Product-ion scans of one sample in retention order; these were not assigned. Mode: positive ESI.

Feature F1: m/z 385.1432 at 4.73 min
>60%: [180.1021]
25-60%: [303.1705]
5-25%: [124.0761]

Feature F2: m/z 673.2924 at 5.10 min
>60%: [344.1735]
25-60%: [673.2912,343.1659]
5-25%: [548.2078,285.1608,469.2572]
<5%: [309.2347,309.2665,397.2142,271.1451,197.1395,247.8914,344.1357]

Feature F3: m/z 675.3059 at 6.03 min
>60%: [180.1022,383.1277]
5-25%: [470.2654,345.1798]
<5%: [305.1874,122.0606,303.1711,179.0949,204.0327]

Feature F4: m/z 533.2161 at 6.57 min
>60%: [142.9388]
5-25%: [533.2168,413.2665]
<5%: [417.2390]

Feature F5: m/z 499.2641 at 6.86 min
>60%: [453.2594]
25-60%: [431.2774,90.9773]
<5%: [435.2499,417.2353]

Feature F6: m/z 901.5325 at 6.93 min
>60%: [465.2533,447.2424]
25-60%: [855.5315,429.2312]
5-25%: [411.2235,873.5284,483.2619]
<5%: [511.2589,447.1793,95.0598,493.2443,95.0546,393.2126,488.2699,201.7973]

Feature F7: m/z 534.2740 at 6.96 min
>60%: [465.2530,447.2425,362.2330]
25-60%: [429.2322]
5-25%: [511.2596,344.2224,411.2204,483.2633,493.2476]
<5%: [393.2101,326.2122,488.2681]

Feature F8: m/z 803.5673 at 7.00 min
>60%: [341.2480]
25-60%: [359.2586]
5-25%: [323.2373,355.2635,373.2738,281.2267,159.1172]
<5%: [213.1280,213.1639,231.1384,171.1170,305.2267,279.2112,161.1327,199.1487,185.1330]

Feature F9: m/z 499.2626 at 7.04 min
>60%: [453.2594]
25-60%: [431.2773]
5-25%: [90.9773]

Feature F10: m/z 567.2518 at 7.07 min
>60%: [453.2595,521.2469]
5-25%: [90.9773]
<5%: [226.9507,180.1022,158.9641,431.2800,111.0816,309.2746,512.3775,159.8898,91.9270]

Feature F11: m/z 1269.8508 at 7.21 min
>60%: [453.2592]
5-25%: [431.2773,861.5475]

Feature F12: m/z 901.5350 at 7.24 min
>60%: [855.5300,465.2534]
25-60%: [447.2434]
5-25%: [429.2336,483.2632,411.2243,511.2613,488.2706,493.2462,465.1893]
<5%: [423.4609,95.0597,114.0591]

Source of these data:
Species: Mus musculus
Mass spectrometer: Q Exactive
Method: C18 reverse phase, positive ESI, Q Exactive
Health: healthy
Material: feces
Time: day 96
Extract: methanol-water (4:1)
Treatment: iron-enriched diet (0.6% Fe)
Data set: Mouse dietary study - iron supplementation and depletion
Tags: Dietary study, iron, metals
MassIVE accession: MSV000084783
